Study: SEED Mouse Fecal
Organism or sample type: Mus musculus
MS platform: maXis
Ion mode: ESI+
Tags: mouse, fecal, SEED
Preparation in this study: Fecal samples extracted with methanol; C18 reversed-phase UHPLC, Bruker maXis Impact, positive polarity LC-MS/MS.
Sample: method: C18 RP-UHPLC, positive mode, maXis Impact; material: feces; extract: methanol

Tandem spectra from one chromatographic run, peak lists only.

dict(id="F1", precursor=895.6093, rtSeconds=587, peaks=[(117.091, 1), (157.122, 1), (175.133, 1), (186.125, 1), (389.249, 1), (447.290, 1), (491.316, 1), (505.333, 1), (549.360, 1), (563.373, 1), (607.402, 1), (621.417, 1), (665.442, 1), (679.459, 1), (723.483, 1), (838.880, 1), (839.214, 1), (839.555, 1), (892.239, 1), (892.574, 1), (892.906, 1), (895.609, 100)])

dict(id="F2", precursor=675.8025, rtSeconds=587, peaks=[(99.082, 37), (115.077, 50), (117.093, 98), (133.088, 56), (175.136, 65), (374.232, 43), (377.218, 52), (380.249, 48), (389.255, 91), (403.252, 57), (409.272, 43), (432.273, 68), (435.259, 38), (438.292, 42), (447.296, 100), (461.296, 70), (490.315, 54), (505.340, 66), (519.335, 51), (548.356, 40), (563.381, 50), (621.424, 40)])

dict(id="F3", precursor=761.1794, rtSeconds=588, peaks=[(87.047, 1), (89.061, 1), (99.083, 1), (115.077, 1), (117.092, 2), (133.088, 1), (157.124, 1), (175.135, 2), (177.116, 1), (233.177, 1), (447.287, 1), (461.297, 1), (475.306, 1), (505.328, 1), (563.370, 1), (725.474, 1), (739.490, 1), (759.497, 1), (761.177, 100)])

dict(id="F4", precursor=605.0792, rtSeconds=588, peaks=[(115.077, 1), (117.093, 2), (123.043, 1), (137.060, 1), (175.136, 1), (197.083, 1), (373.240, 1), (375.241, 1), (389.253, 1), (402.264, 1), (409.273, 1), (431.282, 1), (433.280, 1), (438.290, 1), (447.295, 2), (460.305, 1), (489.322, 1), (505.335, 1), (563.384, 1), (603.422, 1), (603.499, 1), (605.078, 100)])

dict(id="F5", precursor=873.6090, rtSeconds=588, peaks=[(99.082, 1), (115.077, 1), (117.093, 2), (157.124, 1), (175.135, 1), (186.126, 1), (233.177, 1), (389.254, 1), (447.297, 2), (505.339, 2), (563.381, 2), (564.385, 1), (621.423, 2), (679.466, 1), (680.470, 1), (737.508, 2), (738.514, 1), (795.548, 1), (796.550, 1), (853.590, 1), (869.578, 1), (873.607, 100)])

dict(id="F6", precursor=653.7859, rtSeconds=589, peaks=[(87.046, 1), (99.083, 2), (108.088, 1), (115.078, 2), (117.093, 4), (133.088, 1), (157.125, 2), (175.136, 2), (233.178, 1), (371.248, 1), (389.255, 2), (391.236, 1), (405.251, 1), (417.267, 1), (447.298, 2), (449.280, 1), (463.297, 1), (505.341, 2), (563.384, 2), (621.425, 1), (623.409, 1), (653.780, 100)])

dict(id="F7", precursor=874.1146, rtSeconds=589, peaks=[(117.093, 1), (157.125, 1), (175.136, 1), (186.127, 1), (233.178, 1), (389.256, 1), (447.300, 2), (505.341, 2), (563.384, 1), (621.426, 2), (622.429, 1), (679.469, 2), (680.472, 1), (737.513, 1), (738.515, 1), (795.555, 1), (853.591, 1), (872.605, 2), (874.114, 100)])

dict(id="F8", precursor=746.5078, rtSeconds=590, peaks=[(87.046, 1), (89.062, 1), (99.083, 1), (115.077, 1), (117.093, 2), (133.089, 1), (157.125, 1), (175.136, 2), (177.116, 1), (233.178, 1), (447.288, 1), (505.336, 1), (512.331, 1), (563.383, 1), (621.423, 1), (679.469, 1), (709.481, 1), (746.505, 100)])

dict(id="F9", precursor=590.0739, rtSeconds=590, peaks=[(115.078, 1), (117.093, 2), (123.045, 1), (137.059, 1), (175.135, 1), (255.123, 1), (313.204, 1), (331.214, 1), (380.248, 1), (389.257, 2), (409.270, 1), (429.287, 1), (447.299, 3), (467.313, 1), (505.341, 2), (563.382, 2), (587.510, 1), (587.553, 2), (587.636, 1), (587.892, 1), (588.558, 1), (590.072, 100)])

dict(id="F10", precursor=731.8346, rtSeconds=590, peaks=[(87.046, 1), (89.062, 1), (99.082, 1), (115.077, 1), (117.093, 2), (133.089, 1), (157.126, 1), (175.136, 2), (177.116, 1), (233.179, 1), (391.234, 1), (395.256, 1), (405.250, 1), (419.267, 1), (439.285, 1), (475.306, 1), (477.310, 1), (497.327, 1), (519.338, 1), (563.376, 1), (651.436, 1), (731.830, 100)])

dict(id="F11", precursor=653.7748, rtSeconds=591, peaks=[(87.044, 1), (115.076, 1), (117.092, 2), (133.088, 1), (157.123, 1), (175.134, 2), (331.209, 1), (347.206, 1), (380.248, 1), (388.243, 1), (389.252, 2), (405.245, 1), (446.285, 1), (447.293, 2), (449.270, 1), (475.307, 1), (505.333, 2), (563.377, 2), (579.371, 1), (621.418, 1), (637.414, 1), (653.772, 100)])

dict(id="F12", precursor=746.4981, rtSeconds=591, peaks=[(87.046, 1), (99.082, 1), (115.076, 1), (117.092, 2), (133.086, 1), (157.122, 1), (175.133, 2), (233.176, 1), (389.249, 1), (393.208, 1), (440.271, 1), (447.290, 1), (469.288, 1), (505.335, 1), (563.374, 1), (621.415, 1), (679.459, 1), (731.488, 1), (731.821, 1), (737.499, 1), (741.459, 1), (746.496, 100)])

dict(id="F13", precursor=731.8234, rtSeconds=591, peaks=[(87.045, 1), (89.061, 1), (99.081, 1), (115.076, 1), (117.092, 2), (133.086, 1), (157.122, 1), (175.134, 2), (177.113, 1), (233.175, 1), (389.249, 1), (419.264, 1), (439.280, 1), (446.284, 1), (447.289, 1), (477.303, 1), (505.330, 1), (519.329, 1), (563.370, 1), (621.412, 1), (679.462, 1), (731.821, 100)])

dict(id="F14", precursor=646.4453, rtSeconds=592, peaks=[(117.092, 93), (175.134, 64), (313.199, 44), (347.207, 37), (351.226, 38), (359.222, 38), (380.246, 51), (388.244, 49), (389.251, 84), (405.246, 59), (409.266, 62), (417.265, 78), (438.288, 39), (446.284, 64), (447.293, 100), (463.288, 45), (467.310, 38), (475.305, 64), (504.327, 52), (505.334, 65), (563.375, 54), (621.418, 44)])

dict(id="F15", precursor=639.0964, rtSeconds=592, peaks=[(87.045, 1), (99.081, 1), (108.086, 2), (115.075, 1), (117.091, 3), (157.122, 1), (175.132, 2), (361.219, 1), (389.248, 2), (395.248, 1), (419.260, 1), (447.289, 3), (453.290, 1), (477.301, 1), (482.312, 1), (505.331, 2), (563.373, 1), (621.415, 2), (635.408, 1), (635.661, 2), (635.915, 1), (639.092, 100)])

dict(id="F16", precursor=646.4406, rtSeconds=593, peaks=[(99.081, 37), (117.091, 85), (133.085, 40), (175.132, 61), (331.210, 37), (347.201, 36), (380.246, 56), (388.241, 50), (389.248, 100), (405.245, 61), (409.264, 35), (417.263, 62), (438.285, 65), (446.284, 81), (446.784, 53), (447.290, 90), (463.285, 50), (475.304, 51), (504.322, 56), (505.331, 59), (563.373, 45), (621.413, 43)])

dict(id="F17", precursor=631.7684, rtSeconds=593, peaks=[(117.091, 98), (175.132, 62), (233.174, 45), (313.198, 49), (361.218, 71), (380.244, 64), (389.249, 86), (395.247, 65), (409.266, 46), (419.257, 76), (424.270, 81), (438.284, 53), (447.291, 100), (453.290, 86), (453.792, 53), (467.305, 45), (477.302, 59), (482.311, 75), (505.333, 62), (511.332, 46), (535.341, 53), (621.413, 50)])

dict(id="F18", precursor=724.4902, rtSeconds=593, peaks=[(99.081, 34), (115.075, 52), (117.091, 100), (133.086, 57), (157.122, 46), (175.132, 67), (177.113, 34), (233.174, 41), (349.184, 48), (389.243, 71), (418.252, 52), (447.280, 92), (476.293, 62), (505.323, 95), (512.323, 33), (534.334, 49), (563.363, 59), (621.408, 63), (668.441, 35), (679.450, 44), (721.462, 39), (722.461, 39)])

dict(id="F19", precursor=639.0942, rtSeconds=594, peaks=[(99.081, 1), (115.076, 1), (117.091, 2), (157.122, 1), (175.132, 1), (233.174, 1), (313.196, 1), (361.217, 1), (389.247, 2), (409.261, 1), (419.260, 1), (424.269, 1), (447.290, 2), (477.303, 1), (482.313, 1), (505.334, 1), (563.373, 1), (593.386, 1), (621.410, 1), (635.661, 2), (635.909, 1), (639.092, 100)])

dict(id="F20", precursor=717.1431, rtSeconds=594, peaks=[(99.080, 1), (108.086, 1), (115.075, 1), (117.091, 2), (133.086, 1), (157.122, 1), (175.133, 1), (177.112, 1), (233.174, 1), (380.240, 1), (389.251, 1), (447.290, 1), (454.282, 1), (505.332, 1), (512.321, 1), (541.339, 1), (563.372, 1), (621.411, 1), (679.454, 1), (711.449, 1), (715.457, 2), (717.140, 100)])

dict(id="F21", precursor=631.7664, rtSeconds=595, peaks=[(115.075, 43), (117.091, 85), (175.132, 77), (233.174, 44), (313.196, 42), (361.218, 65), (366.230, 52), (380.244, 52), (389.250, 79), (395.249, 53), (409.263, 71), (419.259, 75), (424.269, 96), (438.285, 66), (447.291, 100), (453.290, 95), (453.792, 42), (477.300, 57), (482.310, 47), (505.330, 63), (511.331, 46), (563.371, 53)])

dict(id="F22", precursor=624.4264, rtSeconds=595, peaks=[(393.971, 3), (455.985, 2), (475.991, 3), (477.987, 4), (540.003, 11), (558.013, 4), (622.024, 100)])

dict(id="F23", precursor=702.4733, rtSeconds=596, peaks=[(87.045, 1), (89.061, 1), (99.081, 1), (108.087, 1), (115.076, 1), (117.092, 2), (133.086, 1), (157.125, 1), (175.133, 1), (233.175, 1), (389.251, 1), (403.245, 1), (433.276, 1), (435.257, 1), (447.294, 1), (490.310, 1), (505.335, 1), (563.377, 1), (621.420, 1), (679.462, 1), (700.954, 1), (702.471, 100)])

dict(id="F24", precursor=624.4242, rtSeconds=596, peaks=[(393.972, 3), (475.995, 2), (477.990, 4), (540.007, 12), (558.017, 4), (622.029, 100), (624.421, 68)])

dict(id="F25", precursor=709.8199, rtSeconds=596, peaks=[(115.076, 42), (117.092, 100), (133.087, 47), (157.122, 41), (175.134, 75), (233.175, 45), (380.246, 39), (389.252, 68), (396.241, 53), (409.266, 41), (425.263, 77), (447.293, 73), (454.281, 62), (454.786, 39), (483.303, 72), (505.336, 57), (512.325, 47), (541.345, 53), (563.379, 42), (621.420, 45), (679.460, 44), (687.795, 36)])

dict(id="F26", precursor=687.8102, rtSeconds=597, peaks=[(87.046, 1), (99.083, 1), (108.089, 1), (115.078, 1), (117.094, 3), (133.089, 1), (157.126, 1), (175.137, 2), (233.180, 1), (313.203, 1), (389.257, 1), (391.239, 1), (435.262, 1), (447.302, 2), (449.281, 1), (493.307, 1), (505.345, 1), (563.387, 1), (621.429, 1), (679.469, 1), (681.451, 1), (687.806, 100)])

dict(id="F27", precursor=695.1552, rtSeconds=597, peaks=[(117.094, 68), (175.137, 47), (233.180, 31), (374.234, 34), (377.222, 32), (380.251, 32), (389.256, 42), (403.257, 60), (409.273, 32), (432.277, 51), (438.294, 38), (447.302, 55), (461.299, 65), (461.800, 31), (467.316, 31), (490.320, 42), (505.342, 43), (519.340, 46), (548.363, 36), (563.385, 33), (679.471, 35), (693.462, 100)])

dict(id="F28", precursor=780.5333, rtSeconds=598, peaks=[(87.046, 1), (89.062, 1), (99.083, 1), (115.078, 1), (117.093, 2), (133.089, 1), (157.126, 1), (175.136, 1), (177.115, 1), (461.296, 1), (709.482, 1), (731.832, 1), (780.531, 100)])

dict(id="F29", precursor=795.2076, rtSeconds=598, peaks=[(87.046, 1), (99.083, 1), (115.078, 1), (117.094, 1), (133.089, 1), (157.125, 1), (166.094, 1), (175.137, 1), (177.117, 1), (389.256, 1), (433.275, 1), (447.294, 1), (505.342, 1), (607.410, 1), (621.423, 1), (679.466, 1), (751.180, 1), (765.853, 1), (780.533, 1), (795.207, 100)])

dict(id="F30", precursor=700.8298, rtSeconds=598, peaks=[(115.078, 11), (117.094, 25), (175.136, 18), (377.221, 11), (380.254, 12), (389.258, 20), (403.254, 10), (409.273, 10), (432.276, 15), (447.301, 24), (461.295, 11), (490.319, 13), (505.343, 19), (519.340, 13), (563.386, 17), (621.430, 19), (679.470, 17), (697.137, 65), (697.472, 100), (697.806, 63), (698.141, 24), (698.483, 14)])

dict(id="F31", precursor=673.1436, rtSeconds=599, peaks=[(87.047, 1), (99.083, 2), (108.090, 2), (115.080, 2), (117.095, 3), (157.127, 2), (175.139, 3), (233.182, 1), (389.261, 2), (391.242, 1), (405.257, 1), (433.286, 1), (447.307, 3), (449.286, 1), (463.302, 1), (504.339, 1), (505.351, 2), (507.330, 1), (563.392, 2), (621.438, 1), (671.454, 11), (673.138, 100)])

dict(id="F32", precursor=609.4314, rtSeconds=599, peaks=[(87.048, 1), (99.084, 1), (108.089, 1), (117.095, 2), (157.127, 1), (175.139, 1), (233.181, 1), (313.208, 1), (331.219, 1), (371.252, 1), (380.257, 1), (389.263, 2), (390.264, 1), (409.282, 1), (438.302, 1), (447.307, 3), (467.322, 1), (496.343, 1), (505.348, 2), (506.350, 1), (563.393, 2), (609.429, 100)])

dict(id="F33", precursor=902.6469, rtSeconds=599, peaks=[(99.083, 1), (115.079, 1), (117.095, 1), (157.127, 1), (175.139, 1), (186.130, 1), (233.181, 1), (389.263, 1), (447.307, 2), (505.350, 2), (563.391, 1), (621.438, 2), (622.441, 1), (679.478, 2), (680.483, 1), (737.523, 2), (738.523, 1), (795.565, 2), (796.568, 1), (853.610, 1), (854.614, 1), (902.646, 100)])

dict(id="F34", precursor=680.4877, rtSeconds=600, peaks=[(99.084, 40), (117.095, 100), (175.139, 62), (233.182, 41), (380.255, 50), (381.246, 56), (389.263, 83), (391.242, 49), (409.277, 63), (410.270, 70), (438.299, 52), (439.288, 83), (447.305, 92), (449.286, 48), (467.321, 52), (468.313, 76), (496.342, 38), (497.334, 61), (505.348, 66), (526.354, 60), (563.393, 50), (621.436, 44)])

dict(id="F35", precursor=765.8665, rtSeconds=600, peaks=[(87.048, 1), (99.084, 1), (115.079, 1), (117.095, 2), (133.090, 1), (157.126, 1), (175.139, 1), (177.119, 1), (233.183, 1), (763.011, 1), (763.265, 1), (763.516, 1), (763.766, 1), (765.865, 100)])

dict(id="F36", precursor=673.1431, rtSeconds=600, peaks=[(87.048, 1), (99.084, 1), (108.090, 1), (115.080, 1), (117.095, 2), (157.128, 1), (175.139, 1), (233.182, 1), (389.265, 1), (391.243, 1), (405.262, 1), (409.278, 1), (417.278, 1), (446.299, 1), (447.307, 2), (449.287, 1), (475.319, 1), (505.351, 2), (563.392, 1), (621.438, 1), (671.456, 5), (673.140, 100)])

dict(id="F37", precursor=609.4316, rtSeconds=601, peaks=[(117.095, 1), (175.140, 1), (313.208, 1), (331.219, 1), (351.235, 1), (371.252, 1), (380.260, 1), (389.265, 2), (409.280, 2), (438.303, 1), (438.803, 1), (447.307, 2), (467.321, 1), (496.346, 1), (505.352, 2), (563.392, 2), (609.430, 100)])

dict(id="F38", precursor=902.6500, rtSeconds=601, peaks=[(117.096, 1), (157.126, 1), (175.139, 1), (186.131, 1), (233.183, 1), (389.263, 1), (447.308, 1), (505.349, 2), (563.394, 2), (621.439, 2), (622.442, 1), (679.480, 2), (680.485, 1), (737.525, 1), (738.528, 1), (795.569, 1), (843.581, 1), (843.921, 1), (844.255, 1), (844.589, 1), (853.613, 1), (902.650, 100)])

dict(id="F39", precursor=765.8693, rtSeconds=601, peaks=[(87.047, 1), (99.084, 1), (115.080, 1), (117.096, 2), (133.091, 1), (157.128, 1), (175.139, 1), (233.184, 1), (389.262, 1), (440.282, 1), (447.298, 1), (469.302, 1), (498.325, 1), (505.348, 1), (563.388, 1), (621.434, 1), (679.479, 1), (751.196, 1), (763.267, 1), (763.517, 1), (765.867, 100)])

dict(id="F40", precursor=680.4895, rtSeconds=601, peaks=[(117.095, 90), (157.127, 43), (175.139, 54), (380.256, 50), (381.247, 49), (389.264, 76), (391.245, 57), (409.279, 72), (410.271, 64), (410.773, 40), (438.299, 53), (439.292, 100), (439.795, 42), (447.307, 90), (467.327, 43), (468.314, 78), (497.338, 65), (505.350, 61), (526.356, 56), (563.394, 41), (621.437, 52), (678.463, 45)])

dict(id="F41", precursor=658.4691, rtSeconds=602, peaks=[(87.048, 1), (99.084, 1), (108.091, 1), (115.079, 1), (117.095, 3), (157.127, 1), (175.139, 2), (233.182, 1), (347.215, 1), (361.230, 1), (389.262, 2), (405.258, 1), (419.275, 1), (447.308, 2), (453.306, 1), (505.351, 2), (563.393, 1), (621.434, 1), (656.444, 1), (656.689, 1), (656.945, 1), (658.464, 100)])

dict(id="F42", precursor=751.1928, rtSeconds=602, peaks=[(87.048, 1), (89.064, 1), (99.085, 1), (115.080, 1), (117.095, 2), (133.091, 1), (157.127, 1), (175.139, 1), (177.119, 1), (233.182, 1), (389.259, 1), (447.303, 1), (505.341, 1), (563.386, 1), (621.440, 1), (737.523, 1), (751.191, 100)])

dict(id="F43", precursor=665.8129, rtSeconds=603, peaks=[(115.079, 41), (117.096, 78), (175.139, 62), (331.221, 40), (380.258, 52), (388.255, 67), (389.262, 85), (405.258, 56), (409.280, 69), (417.276, 63), (438.302, 67), (446.300, 87), (447.307, 100), (463.301, 40), (467.324, 52), (475.320, 73), (475.820, 40), (504.342, 54), (505.350, 66), (533.363, 45), (563.390, 50), (621.437, 39)])

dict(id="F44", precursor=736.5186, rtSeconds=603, peaks=[(87.048, 1), (99.084, 1), (115.079, 1), (117.096, 2), (133.091, 1), (137.111, 1), (157.128, 1), (175.139, 2), (233.182, 1), (388.255, 1), (389.263, 1), (391.243, 1), (419.275, 1), (439.290, 1), (446.299, 1), (447.306, 1), (563.391, 1), (621.438, 1), (687.811, 1), (695.473, 1), (709.493, 1), (736.515, 100)])

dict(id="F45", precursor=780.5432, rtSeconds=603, peaks=[(117.095, 2), (175.139, 1), (389.265, 1), (433.276, 1), (447.307, 1), (505.350, 1), (520.340, 1), (563.390, 1), (578.382, 1), (607.405, 1), (621.436, 1), (679.480, 1), (721.505, 1), (721.839, 2), (722.174, 1), (722.506, 1), (736.181, 1), (736.518, 2), (737.523, 1), (751.194, 1), (765.871, 1), (780.543, 100)])

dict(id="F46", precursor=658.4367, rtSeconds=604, peaks=[(99.080, 1), (108.085, 1), (115.074, 1), (117.090, 1), (157.120, 1), (175.131, 1), (361.217, 1), (380.240, 1), (389.246, 2), (419.256, 1), (424.267, 1), (438.281, 1), (447.286, 2), (453.287, 1), (477.298, 1), (482.306, 1), (505.328, 1), (563.367, 2), (593.379, 1), (621.409, 1), (651.417, 1), (658.434, 100)])

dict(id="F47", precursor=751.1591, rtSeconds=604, peaks=[(87.044, 1), (99.080, 1), (115.075, 1), (117.090, 2), (133.084, 1), (157.120, 1), (175.131, 1), (233.173, 1), (349.181, 1), (389.245, 1), (418.251, 1), (447.278, 1), (505.325, 1), (534.329, 1), (563.362, 1), (592.371, 1), (621.406, 1), (679.443, 1), (736.479, 1), (737.489, 1), (751.157, 100)])

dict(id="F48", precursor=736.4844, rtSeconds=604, peaks=[(87.044, 1), (99.080, 1), (108.085, 1), (115.075, 1), (117.090, 2), (133.084, 1), (157.120, 1), (175.131, 1), (233.172, 1), (389.245, 1), (447.286, 1), (483.300, 1), (505.325, 1), (563.369, 1), (621.409, 1), (679.447, 1), (711.440, 1), (736.482, 100)])

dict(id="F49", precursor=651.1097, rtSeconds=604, peaks=[(117.090, 36), (175.131, 28), (366.226, 19), (380.241, 26), (389.245, 26), (395.246, 32), (409.262, 34), (419.257, 28), (424.266, 35), (438.281, 23), (447.287, 38), (453.287, 38), (453.790, 18), (460.294, 16), (467.302, 23), (477.298, 22), (482.307, 31), (496.323, 21), (505.328, 22), (511.327, 29), (621.407, 21), (649.413, 100)])

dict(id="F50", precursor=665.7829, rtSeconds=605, peaks=[(117.090, 100), (175.130, 43), (313.195, 40), (347.201, 40), (380.240, 50), (388.240, 61), (389.245, 98), (405.240, 50), (409.261, 70), (417.258, 51), (438.283, 73), (446.278, 88), (447.287, 96), (463.280, 41), (467.302, 60), (475.301, 73), (504.319, 53), (505.326, 76), (533.339, 45), (563.370, 52), (621.410, 56), (664.094, 43)])

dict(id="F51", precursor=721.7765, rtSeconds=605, peaks=[(87.040, 1), (89.055, 1), (99.075, 1), (115.069, 1), (117.085, 2), (133.079, 1), (157.113, 1), (175.123, 2), (233.162, 1), (389.227, 1), (447.265, 1), (505.304, 1), (563.343, 1), (595.333, 1), (621.381, 1), (679.418, 1), (718.922, 4), (719.173, 6), (719.424, 5), (719.674, 3), (719.925, 2), (721.773, 100)])

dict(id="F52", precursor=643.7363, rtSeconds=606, peaks=[(87.040, 1), (99.075, 1), (108.080, 2), (115.070, 2), (117.084, 3), (137.098, 1), (157.094, 1), (157.113, 2), (175.122, 2), (233.163, 1), (373.216, 1), (375.214, 1), (389.226, 3), (433.251, 1), (447.265, 3), (491.288, 1), (505.303, 2), (563.341, 2), (593.353, 1), (607.366, 1), (621.377, 2), (643.729, 100)])

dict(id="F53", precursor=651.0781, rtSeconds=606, peaks=[(117.085, 33), (175.123, 25), (361.199, 28), (366.208, 22), (380.222, 22), (389.226, 36), (395.227, 30), (409.242, 30), (419.238, 31), (424.246, 34), (438.261, 34), (447.266, 42), (453.265, 37), (453.765, 22), (467.282, 25), (477.274, 19), (482.284, 33), (496.302, 20), (505.301, 30), (511.301, 20), (563.342, 19), (649.383, 100)])

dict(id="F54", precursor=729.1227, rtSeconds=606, peaks=[(115.069, 39), (117.085, 100), (133.078, 48), (157.112, 41), (175.123, 67), (313.179, 35), (363.176, 39), (389.227, 56), (396.216, 53), (421.215, 37), (425.238, 55), (438.261, 39), (447.266, 57), (454.255, 75), (483.275, 55), (505.302, 55), (512.293, 49), (541.311, 42), (570.330, 38), (621.381, 37), (679.417, 41), (727.460, 49)])

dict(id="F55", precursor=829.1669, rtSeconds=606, peaks=[(87.040, 1), (89.056, 1), (99.076, 1), (115.069, 1), (117.084, 2), (133.079, 1), (144.068, 1), (157.112, 1), (175.123, 1), (233.162, 1), (477.271, 1), (767.465, 1), (799.472, 1), (799.817, 1), (800.147, 1), (814.155, 1), (814.494, 1), (814.826, 1), (825.489, 1), (827.495, 1), (829.166, 100)])

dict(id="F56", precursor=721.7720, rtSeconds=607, peaks=[(87.039, 1), (108.079, 1), (115.069, 1), (117.084, 2), (133.078, 1), (157.112, 1), (175.122, 1), (389.226, 1), (438.258, 1), (447.265, 1), (490.283, 1), (505.300, 1), (519.298, 1), (563.338, 1), (621.376, 1), (679.414, 1), (718.918, 2), (719.169, 2), (719.420, 2), (719.672, 1), (719.921, 1), (721.770, 100)])

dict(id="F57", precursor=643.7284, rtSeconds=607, peaks=[(99.075, 1), (117.084, 1), (157.113, 1), (175.122, 1), (313.178, 1), (371.216, 1), (373.214, 1), (375.212, 1), (389.226, 1), (409.241, 1), (431.251, 1), (433.249, 1), (447.265, 2), (460.270, 1), (467.279, 1), (489.289, 1), (505.302, 1), (549.326, 1), (563.341, 1), (607.363, 1), (621.376, 1), (643.726, 100)])

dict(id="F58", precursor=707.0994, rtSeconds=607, peaks=[(99.074, 1), (108.079, 1), (115.069, 1), (117.084, 2), (133.079, 1), (157.113, 1), (175.122, 2), (233.159, 1), (389.227, 1), (439.249, 1), (447.264, 1), (453.262, 1), (468.271, 1), (505.302, 1), (551.305, 1), (563.342, 1), (621.381, 1), (679.414, 1), (681.397, 1), (704.158, 1), (704.406, 1), (707.096, 100)])

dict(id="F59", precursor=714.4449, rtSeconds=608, peaks=[(117.084, 100), (133.078, 47), (157.112, 39), (175.121, 54), (233.161, 44), (374.204, 47), (377.190, 39), (380.220, 35), (389.227, 44), (403.223, 57), (409.240, 44), (410.230, 37), (432.241, 64), (438.258, 46), (447.263, 71), (461.261, 68), (490.279, 56), (505.301, 50), (519.297, 54), (548.318, 44), (563.338, 34), (679.415, 35)])

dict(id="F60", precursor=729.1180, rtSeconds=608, peaks=[(117.085, 100), (175.121, 68), (367.195, 48), (389.227, 75), (396.214, 57), (409.239, 55), (425.236, 62), (438.260, 65), (447.264, 87), (454.252, 72), (467.279, 47), (483.273, 70), (505.302, 58), (512.290, 73), (541.308, 64), (563.340, 50), (621.376, 55), (679.417, 51), (706.760, 57), (707.094, 67), (707.427, 57), (727.451, 51)])
